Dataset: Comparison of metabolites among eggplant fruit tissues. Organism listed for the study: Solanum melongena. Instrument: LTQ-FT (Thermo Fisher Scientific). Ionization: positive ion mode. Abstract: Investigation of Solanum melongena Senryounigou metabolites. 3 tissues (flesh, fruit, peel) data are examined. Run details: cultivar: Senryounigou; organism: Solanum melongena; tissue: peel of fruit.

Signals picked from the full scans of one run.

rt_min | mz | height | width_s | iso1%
40.05 | 1102.833 | 7.1e2 | 22 | -
40.10 | 686.484 | 3.3e3 | 154 | -
40.10 | 551.352 | 2.5e3 | 140 | -
40.10 | 687.496 | 1.9e3 | 54 | -
40.10 | 554.345 | 1.5e3 | 35 | -
40.10 | 738.434 | 1.0e3 | 95 | -
40.10 | 551.332 | 8.5e2 | 25 | -
40.10 | 236.180 | 5.1e2 | 33 | -
40.14 | 469.354 | 3.3e3 | 148 | 35
40.14 | 379.038 | 2.9e3 | 110 | -
40.14 | 834.521 | 1.9e3 | 68 | -
40.14 | 728.523 | 1.3e3 | 35 | -
40.14 | 810.827 | 9.2e2 | 84 | -
40.14 | 309.998 | 7.7e2 | 11 | -
40.19 | 378.039 | 2.5e3 | 27 | -
40.19 | 1123.554 | 1.1e3 | 117 | -
40.19 | 595.471 | 9.8e2 | 25 | -
40.24 | 714.524 | 7.9e2 | 35 | -
40.24 | 626.280 | 7.8e2 | 38 | -
40.24 | 380.027 | 6.6e2 | 29 | -
40.24 | 739.530 | 6.4e2 | 35 | -
40.28 | 266.233 | 1.6e3 | 16 | -
40.28 | 721.481 | 1.3e3 | 97 | -
40.28 | 833.470 | 8.4e2 | 38 | -
40.28 | 1139.786 | 6.0e2 | 19 | -
40.33 | 541.281 | 2.1e3 | 19 | -
40.33 | 1119.604 | 9.8e2 | 47 | -
40.33 | 1102.880 | 9.2e2 | 14 | -
40.33 | 188.018 | 8.5e2 | 83 | -
40.33 | 1124.775 | 7.3e2 | 19 | -
40.33 | 117.589 | 5.9e2 | 16 | -
40.33 | 685.514 | 5.8e2 | 22 | -
40.33 | 715.476 | 5.3e2 | 14 | -
40.37 | 745.503 | 3.2e3 | 95 | 43
40.37 | 378.016 | 2.1e3 | 33 | -
40.37 | 550.829 | 6.8e2 | 16 | -
40.42 | 724.492 | 2.4e3 | 112 | -
40.42 | 559.353 | 9.3e2 | 70 | -
40.42 | 778.537 | 8.4e2 | 38 | -
40.42 | 1102.829 | 8.1e2 | 21 | -
40.42 | 235.170 | 8.1e2 | 59 | -
40.46 | 707.465 | 4.0e3 | 162 | -
40.46 | 379.038 | 2.5e3 | 30 | -
40.46 | 507.278 | 2.0e3 | 19 | -
40.46 | 1124.710 | 1.8e3 | 35 | -
40.46 | 507.255 | 1.6e3 | 16 | -
40.46 | 762.529 | 1.3e3 | 53 | -
40.46 | 850.543 | 1.2e3 | 40 | 71
40.46 | 593.514 | 1.1e3 | 23 | -
40.46 | 756.572 | 1.0e3 | 62 | -
40.46 | 610.235 | 7.1e2 | 41 | -
40.51 | 489.261 | 1.3e3 | 16 | -
40.51 | 713.512 | 1.1e3 | 43 | -
40.51 | 507.284 | 8.8e2 | 13 | -
40.51 | 507.260 | 8.4e2 | 19 | -
40.55 | 810.962 | 1.4e3 | 133 | -
40.55 | 607.265 | 7.2e2 | 13 | -
40.60 | 540.612 | 3.9e3 | 150 | -
40.60 | 934.647 | 2.3e3 | 69 | -
40.60 | 599.409 | 1.8e3 | 15 | -
40.60 | 377.041 | 1.8e3 | 24 | -
40.60 | 811.443 | 8.6e2 | 15 | -
40.60 | 714.457 | 8.5e2 | 24 | -
40.64 | 755.567 | 2.4e3 | 48 | -
40.64 | 376.019 | 1.9e3 | 10 | -
40.64 | 707.415 | 7.2e2 | 32 | -
40.64 | 540.634 | 7.2e2 | 35 | -
40.64 | 190.014 | 5.7e2 | 21 | -
40.68 | 833.518 | 4.2e3 | 65 | -
40.68 | 378.016 | 2.0e3 | 27 | -
40.68 | 1104.708 | 1.7e3 | 47 | -
40.68 | 625.253 | 9.0e2 | 15 | -
40.68 | 1124.560 | 6.9e2 | 34 | -
40.72 | 378.040 | 3.0e3 | 14 | -
40.72 | 1139.569 | 1.3e3 | 41 | -
40.72 | 687.496 | 1.1e3 | 9 | -
40.75 | 381.036 | 1.8e3 | 62 | -
40.75 | 235.184 | 1.6e3 | 24 | -
40.75 | 1140.702 | 1.3e3 | 76 | -
40.78 | 499.326 | 4.0e3 | 12 | -
40.78 | 1146.755 | 2.1e3 | 32 | -
40.78 | 1118.599 | 1.1e3 | 95 | -
40.78 | 1133.832 | 9.7e2 | 19 | -
40.82 | 970.622 | 3.5e3 | 11 | -
40.85 | 1142.657 | 2.9e3 | 22 | -
40.85 | 1139.740 | 2.1e3 | 72 | -
40.85 | 1118.646 | 2.0e3 | 53 | -
40.85 | 522.363 | 1.9e3 | 20 | -
40.85 | 1102.752 | 1.8e3 | 144 | -
40.85 | 454.329 | 1.7e3 | 16 | -
40.85 | 260.151 | 1.6e3 | 24 | -
40.85 | 260.149 | 1.5e3 | 20 | -
40.85 | 520.219 | 1.5e3 | 29 | -
40.85 | 454.234 | 1.1e3 | 20 | -
40.88 | 974.604 | 4.3e3 | 14 | -
40.88 | 907.633 | 3.6e3 | 13 | -
40.88 | 260.673 | 3.5e3 | 20 | -
40.88 | 173.439 | 2.4e3 | 18 | -
40.88 | 1118.775 | 2.4e3 | 85 | 89
40.88 | 173.782 | 2.0e3 | 16 | -
40.88 | 376.048 | 1.9e3 | 41 | -
40.88 | 520.411 | 1.8e3 | 22 | -
40.88 | 1132.705 | 1.5e3 | 37 | -
40.88 | 151.431 | 1.4e3 | 13 | -
40.88 | 227.137 | 1.2e3 | 9 | -
40.91 | 1494.495 | 3.3e3 | 24 | -
40.91 | 523.347 | 3.3e3 | 14 | -
40.91 | 173.447 | 3.2e3 | 16 | 43
40.91 | 260.180 | 2.8e3 | 22 | 52
40.91 | 519.840 | 2.2e3 | 14 | -
40.91 | 520.426 | 1.7e3 | 19 | -
40.91 | 227.149 | 9.9e2 | 11 | -
40.93 | 519.819 | 3.4e3 | 14 | -
40.93 | 1039.465 | 2.9e3 | 17 | -
40.93 | 227.150 | 2.9e3 | 16 | -
40.93 | 173.442 | 2.8e3 | 20 | -
40.93 | 973.476 | 2.1e3 | 12 | -
40.93 | 454.253 | 1.8e3 | 22 | -
40.93 | 260.659 | 1.7e3 | 18 | -
40.93 | 173.449 | 1.4e3 | 18 | -
40.96 | 173.445 | 3.0e3 | 18 | 45
40.96 | 520.402 | 3.0e3 | 22 | -
40.96 | 173.449 | 2.9e3 | 20 | 47
40.96 | 173.440 | 2.9e3 | 20 | -
40.96 | 520.243 | 2.7e3 | 22 | -
40.96 | 1039.795 | 2.5e3 | 12 | 103
40.96 | 293.211 | 2.5e3 | 22 | -
40.96 | 520.233 | 2.2e3 | 13 | -
40.96 | 520.419 | 2.1e3 | 18 | -
40.96 | 455.309 | 1.9e3 | 18 | -
40.96 | 519.786 | 9.9e2 | 14 | -
40.99 | 173.439 | 2.6e3 | 16 | -
40.99 | 519.830 | 1.6e3 | 11 | -
40.99 | 521.299 | 1.2e3 | 22 | -
40.99 | 520.525 | 9.6e2 | 13 | -
41.02 | 1041.534 | 2.4e3 | 14 | -
41.02 | 377.041 | 2.1e3 | 33 | -
41.05 | 1226.797 | 3.4e3 | 33 | 84
41.05 | 260.677 | 2.4e3 | 8 | -
41.05 | 1140.569 | 1.3e3 | 33 | -
41.05 | 520.455 | 1.2e3 | 25 | -
41.08 | 1204.815 | 2.2e3 | 14 | -
41.08 | 1118.632 | 2.0e3 | 28 | -
41.15 | 1140.703 | 1.7e3 | 51 | -
41.15 | 266.232 | 1.2e3 | 42 | -
41.15 | 1119.812 | 1.1e3 | 16 | -
41.15 | 304.638 | 9.0e2 | 117 | -
41.19 | 541.281 | 1.6e3 | 12 | -
41.22 | 715.511 | 1.3e3 | 30 | -
41.22 | 1132.827 | 9.8e2 | 27 | -
41.26 | 1101.748 | 2.3e3 | 225 | -
41.26 | 1102.618 | 1.1e3 | 14 | -
41.26 | 685.449 | 9.7e2 | 67 | -
41.30 | 1133.706 | 1.2e3 | 48 | -
41.30 | 1102.539 | 1.1e3 | 81 | -
41.30 | 1101.828 | 8.6e2 | 26 | -
41.30 | 376.052 | 6.3e2 | 25 | -
41.35 | 833.518 | 3.7e3 | 72 | -
41.35 | 708.468 | 2.6e3 | 121 | -
41.35 | 308.001 | 1.1e3 | 61 | -
41.35 | 610.260 | 9.6e2 | 103 | -
41.35 | 304.647 | 7.9e2 | 28 | -
41.35 | 745.524 | 7.0e2 | 46 | -
41.39 | 378.040 | 2.5e3 | 31 | -
41.39 | 810.875 | 1.4e3 | 58 | 50
41.43 | 687.496 | 1.7e3 | 126 | -
41.43 | 1124.599 | 1.0e3 | 42 | -
41.43 | 709.481 | 8.1e2 | 39 | -
41.43 | 707.431 | 7.9e2 | 38 | -
41.48 | 469.354 | 2.6e3 | 132 | -
41.48 | 762.530 | 1.9e3 | 42 | -
41.48 | 743.487 | 1.3e3 | 65 | -
41.48 | 1104.709 | 1.2e3 | 29 | -
41.48 | 1118.551 | 1.1e3 | 18 | -
41.48 | 1118.849 | 9.8e2 | 23 | -
41.48 | 1123.819 | 8.3e2 | 23 | -
41.48 | 377.034 | 7.5e2 | 42 | -
41.48 | 745.540 | 7.4e2 | 39 | -
41.48 | 685.417 | 7.0e2 | 21 | -
41.52 | 235.177 | 2.4e3 | 28 | -
41.52 | 1124.738 | 1.3e3 | 50 | -
41.52 | 309.998 | 1.0e3 | 40 | -
41.52 | 1123.786 | 8.8e2 | 34 | -
41.52 | 685.501 | 8.5e2 | 35 | -
41.57 | 707.465 | 3.9e3 | 267 | -
41.57 | 702.507 | 3.5e3 | 67 | -
41.57 | 609.294 | 2.5e3 | 471 | -
41.57 | 1101.535 | 1.3e3 | 317 | -
41.57 | 709.471 | 1.1e3 | 16 | -
41.57 | 1147.756 | 8.4e2 | 34 | -
41.61 | 295.226 | 4.0e3 | 11 | -
41.61 | 1101.615 | 1.7e3 | 24 | -
41.61 | 810.460 | 1.1e3 | 146 | -
41.61 | 380.042 | 1.0e3 | 74 | -
41.61 | 1103.757 | 7.7e2 | 22 | -
41.61 | 810.327 | 7.6e2 | 45 | -
41.66 | 551.854 | 1.5e3 | 35 | -
41.66 | 295.221 | 1.2e3 | 11 | -
41.66 | 470.357 | 7.4e2 | 32 | -
41.66 | 235.189 | 5.9e2 | 37 | -
41.70 | 702.473 | 6.4e2 | 19 | -
41.75 | 1123.704 | 3.8e3 | 37 | 74
41.75 | 1118.774 | 2.3e3 | 11 | -
41.75 | 711.497 | 2.1e3 | 61 | -
41.75 | 725.495 | 2.0e3 | 45 | -
41.75 | 378.016 | 2.0e3 | 13 | -
41.75 | 810.371 | 1.4e3 | 77 | -
41.75 | 1120.755 | 1.3e3 | 50 | -
41.75 | 1124.553 | 1.2e3 | 13 | -
41.75 | 609.229 | 1.1e3 | 81 | -
41.75 | 850.545 | 1.0e3 | 50 | -
41.75 | 934.588 | 6.7e2 | 50 | -
41.79 | 934.646 | 3.7e3 | 63 | 72
41.79 | 755.567 | 3.6e3 | 104 | -
41.79 | 1123.593 | 1.2e3 | 57 | -
41.79 | 626.280 | 8.5e2 | 45 | -
41.79 | 707.417 | 6.7e2 | 37 | -
41.84 | 540.612 | 3.1e3 | 57 | 36
41.84 | 583.429 | 1.4e3 | 16 | 50
41.84 | 1118.600 | 8.7e2 | 30 | -
41.84 | 1124.513 | 8.7e2 | 35 | -
41.84 | 610.307 | 8.5e2 | 21 | -
41.84 | 378.051 | 8.0e2 | 47 | -
41.84 | 935.595 | 6.8e2 | 24 | -
41.84 | 380.013 | 6.5e2 | 27 | -
41.88 | 703.511 | 1.9e3 | 62 | -
41.88 | 609.267 | 1.6e3 | 126 | -
41.88 | 583.391 | 1.6e3 | 18 | -
41.88 | 1123.765 | 1.3e3 | 59 | 82
41.88 | 810.350 | 1.2e3 | 28 | 71
41.88 | 917.621 | 9.7e2 | 57 | -
41.88 | 583.439 | 9.3e2 | 13 | -
41.88 | 810.828 | 7.5e2 | 32 | -
41.88 | 1119.554 | 6.7e2 | 40 | -
41.88 | 724.456 | 6.7e2 | 18 | -
41.88 | 551.340 | 5.9e2 | 37 | -
41.93 | 728.523 | 1.3e3 | 35 | -
41.93 | 117.589 | 9.6e2 | 42 | -
41.93 | 833.566 | 5.0e2 | 26 | -
41.97 | 551.352 | 2.2e3 | 79 | -
41.97 | 236.184 | 2.2e3 | 50 | -
41.97 | 378.016 | 1.7e3 | 33 | -
41.97 | 810.395 | 1.1e3 | 50 | -
42.01 | 249.206 | 1.1e3 | 15 | -
42.01 | 1101.828 | 9.6e2 | 15 | -
42.05 | 482.324 | 1.8e3 | 23 | -
42.05 | 713.513 | 1.5e3 | 13 | -
42.05 | 266.232 | 1.3e3 | 38 | -
42.09 | 376.054 | 7.4e2 | 47 | -
42.13 | 236.184 | 2.5e3 | 78 | -
42.13 | 260.674 | 1.0e3 | 25 | -
42.17 | 1146.754 | 2.1e3 | 16 | -
42.17 | 260.157 | 1.4e3 | 30 | -
42.17 | 521.388 | 1.2e3 | 22 | -
42.17 | 433.242 | 1.1e3 | 16 | -
42.17 | 810.942 | 1.1e3 | 63 | -
42.17 | 173.447 | 8.1e2 | 13 | -
42.17 | 1204.845 | 7.5e2 | 13 | -
42.21 | 1139.698 | 2.3e3 | 220 | -
42.21 | 260.161 | 1.7e3 | 20 | 53
42.21 | 260.180 | 1.2e3 | 18 | -
42.21 | 520.412 | 1.2e3 | 32 | -
42.21 | 1204.813 | 1.0e3 | 30 | -
42.21 | 611.287 | 9.5e2 | 61 | -
42.21 | 550.830 | 9.3e2 | 25 | -
42.24 | 1226.798 | 2.9e3 | 20 | 76
42.24 | 521.371 | 2.8e3 | 22 | -
42.24 | 260.175 | 2.3e3 | 20 | 54
42.24 | 498.283 | 1.9e3 | 30 | -
42.24 | 260.177 | 1.7e3 | 18 | -
42.24 | 260.157 | 1.6e3 | 18 | -
42.24 | 1118.646 | 1.3e3 | 22 | -
42.24 | 1132.791 | 1.2e3 | 72 | -
42.24 | 1121.730 | 1.2e3 | 28 | -
42.24 | 173.444 | 1.1e3 | 15 | -
42.24 | 173.441 | 1.1e3 | 13 | -
42.24 | 480.308 | 9.8e2 | 14 | -
42.24 | 173.447 | 9.8e2 | 15 | -
42.24 | 1134.835 | 9.7e2 | 16 | -
42.28 | 520.296 | 3.6e3 | 27 | -
42.28 | 260.160 | 2.1e3 | 22 | 43
42.28 | 260.173 | 2.1e3 | 20 | -
42.28 | 520.386 | 1.6e3 | 30 | -
42.28 | 1128.616 | 1.6e3 | 18 | 77
42.28 | 173.444 | 1.4e3 | 9 | -
42.28 | 173.448 | 9.0e2 | 8 | -
42.28 | 702.522 | 8.1e2 | 23 | -
42.31 | 521.306 | 2.7e3 | 25 | -
42.31 | 520.394 | 1.4e3 | 25 | -
42.35 | 1119.693 | 2.4e3 | 30 | -
42.35 | 173.443 | 1.1e3 | 18 | -
42.39 | 1124.710 | 2.1e3 | 18 | -
42.39 | 1120.756 | 1.8e3 | 19 | -
42.39 | 707.432 | 8.5e2 | 37 | -
42.39 | 707.398 | 5.3e2 | 18 | -
42.43 | 1103.705 | 4.3e3 | 203 | -
42.43 | 378.016 | 1.8e3 | 17 | -
42.43 | 1102.752 | 1.7e3 | 72 | -
42.43 | 1118.637 | 1.5e3 | 99 | -
42.43 | 1494.482 | 1.2e3 | 20 | -
42.43 | 304.641 | 1.2e3 | 127 | -
42.43 | 810.942 | 1.0e3 | 33 | -
42.43 | 625.248 | 7.1e2 | 30 | -
42.46 | 743.488 | 1.3e3 | 59 | -
42.46 | 810.387 | 1.0e3 | 33 | -
42.46 | 1132.628 | 7.6e2 | 12 | -
42.46 | 722.450 | 6.9e2 | 31 | -
42.51 | 1101.578 | 1.5e3 | 108 | -
42.51 | 304.634 | 1.2e3 | 138 | -
42.51 | 1101.829 | 1.0e3 | 23 | -
42.55 | 573.488 | 1.8e3 | 31 | -
42.55 | 872.537 | 1.8e3 | 26 | -
42.55 | 811.919 | 1.6e3 | 125 | -
42.55 | 1119.860 | 6.2e2 | 32 | -
42.59 | 745.502 | 3.8e3 | 156 | -
42.59 | 1119.780 | 1.7e3 | 69 | -
42.59 | 1140.744 | 1.5e3 | 123 | -
42.59 | 380.022 | 1.5e3 | 34 | -
42.59 | 1123.781 | 9.8e2 | 23 | -
42.59 | 379.044 | 7.3e2 | 39 | -
42.59 | 702.476 | 5.8e2 | 13 | -
42.63 | 541.282 | 1.8e3 | 102 | -
42.63 | 376.019 | 1.8e3 | 64 | -
42.63 | 377.044 | 1.3e3 | 25 | -
42.63 | 744.490 | 8.6e2 | 27 | -
42.63 | 379.031 | 8.3e2 | 33 | -
42.67 | 1123.707 | 3.4e3 | 28 | -
42.67 | 1123.733 | 1.9e3 | 33 | 52
42.67 | 1133.791 | 1.2e3 | 101 | -
42.67 | 1140.571 | 1.1e3 | 38 | -
42.67 | 188.016 | 7.7e2 | 21 | -
42.67 | 376.053 | 7.2e2 | 24 | -
42.71 | 378.016 | 1.6e3 | 14 | -
42.71 | 1125.715 | 1.1e3 | 34 | -
42.71 | 725.495 | 9.9e2 | 47 | -
42.71 | 685.449 | 9.5e2 | 39 | 46
42.71 | 740.545 | 7.4e2 | 49 | -
42.76 | 1124.783 | 9.7e2 | 36 | -
42.76 | 1124.599 | 9.2e2 | 40 | -
42.76 | 810.328 | 7.1e2 | 30 | -
42.76 | 740.486 | 5.9e2 | 24 | -
42.80 | 551.854 | 1.7e3 | 45 | -
42.80 | 1102.538 | 8.8e2 | 204 | -
42.80 | 249.206 | 8.3e2 | 17 | -
42.85 | 758.569 | 1.2e3 | 34 | -
42.90 | 540.947 | 3.2e3 | 60 | -
42.90 | 378.040 | 2.3e3 | 56 | -
42.90 | 1132.708 | 1.7e3 | 27 | -
42.90 | 728.523 | 1.1e3 | 22 | -
42.90 | 709.471 | 1.0e3 | 20 | -
42.90 | 607.265 | 5.5e2 | 20 | -
42.94 | 379.038 | 3.2e3 | 185 | -
42.94 | 724.491 | 1.9e3 | 56 | -
42.94 | 722.484 | 1.6e3 | 260 | -
42.94 | 1103.758 | 5.9e2 | 25 | -
42.94 | 707.416 | 5.9e2 | 52 | -
42.94 | 1133.664 | 5.8e2 | 20 | -
42.99 | 561.819 | 6.5e2 | 28 | -
43.04 | 810.961 | 1.1e3 | 54 | -
43.04 | 609.230 | 9.2e2 | 20 | -
43.04 | 810.895 | 7.4e2 | 49 | -
43.09 | 1118.552 | 1.1e3 | 75 | -
43.09 | 188.017 | 1.1e3 | 46 | -
43.09 | 540.959 | 7.1e2 | 19 | -
43.09 | 685.499 | 5.1e2 | 28 | -
43.13 | 741.526 | 2.1e3 | 118 | -
43.13 | 955.596 | 7.7e2 | 25 | -
43.18 | 295.227 | 3.1e3 | 14 | -
43.18 | 573.259 | 2.0e3 | 30 | -
43.18 | 1102.583 | 1.2e3 | 30 | -
43.18 | 1181.576 | 1.0e3 | 19 | -
43.18 | 1118.857 | 9.8e2 | 105 | -
43.18 | 1119.601 | 8.2e2 | 106 | -
43.18 | 614.436 | 7.9e2 | 33 | -
43.22 | 555.304 | 2.2e3 | 33 | -
43.22 | 573.290 | 2.1e3 | 33 | -
43.22 | 378.016 | 2.0e3 | 30 | -
43.22 | 573.271 | 1.6e3 | 32 | -
43.22 | 573.340 | 1.0e3 | 35 | -
43.27 | 1145.602 | 3.1e3 | 22 | 58
43.27 | 573.282 | 2.8e3 | 27 | 36
43.27 | 555.273 | 2.6e3 | 30 | -
43.27 | 286.646 | 1.2e3 | 22 | -
43.27 | 1147.760 | 1.1e3 | 80 | -
43.27 | 590.344 | 7.8e2 | 19 | -
43.27 | 810.350 | 7.2e2 | 59 | -
43.27 | 686.501 | 5.7e2 | 27 | -
43.31 | 555.284 | 2.1e3 | 16 | -
43.31 | 376.032 | 1.8e3 | 307 | -
43.31 | 555.314 | 1.6e3 | 27 | 46
43.31 | 573.331 | 1.2e3 | 16 | -
43.31 | 559.343 | 1.1e3 | 77 | -
43.31 | 1132.667 | 9.4e2 | 16 | -
43.31 | 776.566 | 7.6e2 | 35 | -
43.36 | 573.318 | 2.2e3 | 33 | -
43.36 | 954.636 | 2.2e3 | 54 | -
43.36 | 956.623 | 2.0e3 | 60 | -
43.36 | 376.019 | 1.7e3 | 91 | -
43.36 | 1119.818 | 1.7e3 | 100 | -
43.36 | 1119.634 | 1.6e3 | 22 | -
